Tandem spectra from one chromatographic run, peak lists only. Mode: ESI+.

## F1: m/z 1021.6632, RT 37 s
mz,intensity
943.9824,100
944.9733,56
656.1353,33
944.0698,26
401.8725,22
795.2803,21
810.2632,21
488.8114,19
696.7296,19
777.9760,19
930.8012,17
509.3972,16
883.5618,15
933.7607,10
582.3652,3

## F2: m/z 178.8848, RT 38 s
mz,intensity
101.0028,100
158.9693,48
162.9766,46

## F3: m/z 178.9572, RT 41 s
mz,intensity
101.0038,100
125.4909,67
150.9551,55
110.4864,54
108.5203,50
102.0052,47
168.2529,5

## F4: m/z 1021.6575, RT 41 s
mz,intensity
943.9824,100
538.5476,39
946.0198,38
382.8913,37
101.9550,33
107.9696,32
801.6698,31
590.8037,30
451.8116,28
664.3547,27
239.0878,26
945.0071,26
654.8676,23
863.5566,22
748.0760,21
714.9246,20
776.7337,20
539.7399,19
704.6802,18
647.7515,17
795.7638,17
593.6420,17
760.7585,16
950.4570,15
683.2057,14
716.6765,7
944.2881,5
662.5579,4

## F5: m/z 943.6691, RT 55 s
mz,intensity
161.0188,100
390.8777,80
547.5972,70
940.1289,70
768.8394,67
542.0828,63
343.7626,61
792.8255,59
542.0086,57
925.9518,48
145.0920,11
222.8863,11
428.2135,11

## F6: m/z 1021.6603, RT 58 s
mz,intensity
943.9976,100
945.0046,75
595.6906,46
651.5110,41
682.3066,39
100.9950,36
934.3949,35
510.0586,29
697.6819,29
460.5389,23
943.9401,23
297.1794,19
518.0140,19
619.9191,19
519.3420,18
824.6613,18
941.9663,17
974.5634,17
586.2897,14
472.1303,5

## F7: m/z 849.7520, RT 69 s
mz,intensity
808.0208,100
454.7907,59
557.7781,34
543.9514,33
658.7495,31
635.9679,30
669.6854,26
549.9606,25
807.7055,22
348.9776,19
753.8741,5

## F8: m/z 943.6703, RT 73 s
mz,intensity
174.0514,100
307.8546,88
528.7638,78
593.1136,68
231.0807,59
536.4067,46
740.7182,44
764.0999,44
285.9007,41
393.8459,37
479.0833,24
874.2400,24
242.7640,12
246.1653,12

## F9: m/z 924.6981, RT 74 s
mz,intensity
922.0076,100
923.0099,23
789.9862,9
433.9337,6
413.9356,4
565.9636,4
677.9837,4
321.9297,4
791.0077,4
922.1460,4
922.4948,4
453.9463,3
393.1076,3
129.1402,3
870.6757,3
678.9969,3
922.7316,3
731.5760,3
785.1935,3
474.2990,3
545.9460,2
296.8636,2
618.0914,2
259.9363,2
470.0823,2
539.5688,2
657.9090,2
227.9269,2

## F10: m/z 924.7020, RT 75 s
mz,intensity
922.0064,100
923.0092,25
789.9935,15
677.9728,9
565.9635,7
923.1133,4
321.9327,4
545.9562,4
107.0409,3
431.9649,3
921.8797,3
245.1639,3
175.9892,3
921.5106,3
176.9966,3
919.2946,3
433.9652,2
516.6057,2
719.5298,2
324.9381,2
462.0089,2
563.9903,2
751.6185,2
655.9750,2
657.9564,2
809.9523,2
920.2966,2
921.3456,2

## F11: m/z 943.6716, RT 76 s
mz,intensity
498.5317,100
301.1725,84
737.8826,84
251.0229,78
502.7043,78
446.9092,74
639.0432,70
558.6573,68
519.9678,62
670.7725,58
704.6328,56
660.8148,52
928.8965,50
632.7896,48
766.6659,46
819.8383,36
209.0829,28
110.9744,20
709.3586,10
876.2951,10

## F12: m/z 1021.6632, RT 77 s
mz,intensity
943.9935,100
321.3250,43
424.8552,43
519.5145,43
619.8497,36
922.0795,35
301.1417,30
863.9611,30
668.6509,30
811.4265,28
702.4583,27
945.0284,27
945.9901,27
576.6959,26
810.5876,26
816.0025,25
677.9570,19
903.6608,19
935.5513,10
348.8923,5
447.0294,5
844.7232,5
939.6649,5

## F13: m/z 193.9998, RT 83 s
mz,intensity
107.0102,100
128.9528,50
138.0674,47
166.0685,37

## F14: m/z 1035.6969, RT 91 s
mz,intensity
943.9556,100
832.6481,45
560.8757,36
924.6621,34
705.0033,33
868.0670,32
1008.9918,27
922.0198,26
944.0107,26
944.9559,25
710.6850,24
406.4266,22
537.8371,17
925.8669,17
572.1310,16
668.9341,5

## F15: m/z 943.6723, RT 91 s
mz,intensity
660.9077,100
548.8182,84
575.4016,64
699.2340,64
902.0346,62
695.7281,51
554.7416,44
725.8979,35
187.0548,22
629.6651,9

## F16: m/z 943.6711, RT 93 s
mz,intensity
281.0655,100
634.3932,82
171.0632,80
479.1099,76
589.6487,72
695.3656,70
669.7270,68
749.0134,68
753.8745,64
657.6725,62
818.5857,62
901.9087,60
818.3580,58
577.0735,44
236.9907,36
408.0090,36
486.8298,36
429.8542,32
376.9620,10
632.6649,10

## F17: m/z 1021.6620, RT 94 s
mz,intensity
943.9928,100
101.9470,32
945.0241,32
154.0422,29
478.3390,28
615.8178,28
526.4875,26
944.9251,23
717.9191,20
817.7146,20
876.7847,8
874.7350,7
165.8287,4
214.0962,4

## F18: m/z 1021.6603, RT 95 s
mz,intensity
943.9833,100
590.7850,43
944.0250,38
928.8246,27
910.9209,25
923.9844,24
703.7567,22
944.1180,22
1001.9614,22
615.7341,21
731.9214,20
461.8726,18
645.9199,18
944.9602,16
975.7632,15
191.9976,11
100.9967,9
561.1068,4

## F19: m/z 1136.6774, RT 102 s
mz,intensity
217.0535,100
219.0724,33
704.1731,32
499.8301,25
925.1272,25
576.8005,23
945.0004,22
831.9582,22
218.0661,20
945.5424,19
772.6179,18
887.7324,18
943.9964,17
1050.6893,15
922.0001,12
942.4910,6

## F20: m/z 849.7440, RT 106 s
mz,intensity
807.9888,100
433.8620,32
799.7670,32
473.2467,27
107.9635,25
636.8218,21
649.1307,20
488.1393,19
550.6612,17
809.0132,15
488.8872,15
787.0022,13
600.9339,13
395.9305,11
636.6109,11
262.3133,3
522.0989,3
797.1744,3

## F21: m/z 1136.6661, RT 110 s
mz,intensity
943.9849,100
944.0687,38
700.3392,32
1022.9160,26
217.0621,26
934.6138,23
218.0611,22
777.1559,21
218.9548,20
922.0273,20
525.7935,20
749.9340,19
942.1556,19
758.9376,18
570.7938,17
799.5305,17
945.0474,17
944.9245,16
944.9376,14
945.3411,9
864.1071,8
948.9734,8
836.9895,3
984.4142,3

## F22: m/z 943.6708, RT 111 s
mz,intensity
193.7804,100
566.7593,93
424.7033,91
796.5900,84
922.0069,84
837.6865,80
379.8250,77
645.8083,75
615.6697,66
816.9635,64
622.0865,50
691.1313,50
333.1988,32
715.7023,25
565.9825,11

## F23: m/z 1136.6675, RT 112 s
mz,intensity
943.9771,100
217.0558,58
218.0662,38
782.9201,30
157.9473,27
736.6238,27
709.0620,27
217.0036,25
831.4191,25
943.7811,24
614.8253,23
947.0061,23
945.0173,19
944.9554,19
948.3194,17
922.7260,12
945.7142,12
473.6536,11
496.8890,9
862.6859,9
952.1763,9
944.1480,5
555.3202,4

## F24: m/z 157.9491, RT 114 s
mz,intensity
97.9576,100
133.9751,46
100.0787,42
98.1212,26

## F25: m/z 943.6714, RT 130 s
mz,intensity
560.2065,100
746.7001,77
730.7209,74
382.8722,70
628.9258,68
924.6922,66
697.6663,64
809.7379,62
387.2385,60
298.9249,51
735.5171,49
736.8887,38
146.1331,21
518.7481,21
889.3647,21
261.9475,11
474.6874,11
609.6645,11
635.5818,11

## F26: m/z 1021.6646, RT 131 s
mz,intensity
943.9801,100
528.5037,43
688.2310,41
171.0659,38
944.0347,38
132.9887,37
846.4021,34
421.8374,33
480.7365,33
721.1389,32
912.2313,32
895.6203,29
921.9532,29
596.6727,28
364.7913,26
944.9779,26
945.9662,26
206.9780,24
598.1029,24
603.6158,24
527.0132,21
1003.9851,21
511.7235,19
790.9999,19
930.3906,16
948.1712,15
136.8680,9
405.4644,9

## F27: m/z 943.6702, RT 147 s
mz,intensity
561.7772,100
622.7579,95
547.8215,90
554.8547,76
618.4888,66
738.1277,66
806.7290,39
205.1070,24
204.9702,12
444.8803,12
660.6654,12

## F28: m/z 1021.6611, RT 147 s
mz,intensity
943.9865,100
576.9597,34
888.8380,32
473.7845,29
943.8380,28
944.0337,28
773.2894,23
631.7601,20
729.8616,20
846.5766,20
633.8479,19
770.1600,18
946.0222,18
777.1351,14
576.9979,13
945.0185,12
551.8303,8
322.3573,3
534.5450,3
631.1550,3

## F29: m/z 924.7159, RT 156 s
mz,intensity
922.0112,100
923.0016,28
789.9840,10
677.9725,8
565.9650,6
678.9663,5
922.1130,5
657.9833,5
453.9385,4
791.9971,4
389.9500,4
921.5891,4
247.9325,3
921.8994,3
662.3109,3
790.9824,3
341.9547,3
454.9759,3
615.1373,3
454.9425,3
563.9633,3
517.3580,3
543.9585,3
839.0361,3
921.8127,3
512.4714,3
770.0382,3
414.2646,3

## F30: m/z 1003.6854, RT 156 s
mz,intensity
943.9909,100
148.0014,36
823.7765,31
944.9798,31
390.2526,27
923.9609,25
806.7058,24
793.6612,21
932.0125,21
777.9338,17
785.8754,15
944.0787,9
161.8053,4

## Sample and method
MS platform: maXis
Sample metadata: extract: methanol; method: Bruker maXis qTOF, C18, positive ESI, data-dependent MS/MS; material: RIBALININE; run type: standard
Project: Pretwick Phytochemical Library (NIH)
Repository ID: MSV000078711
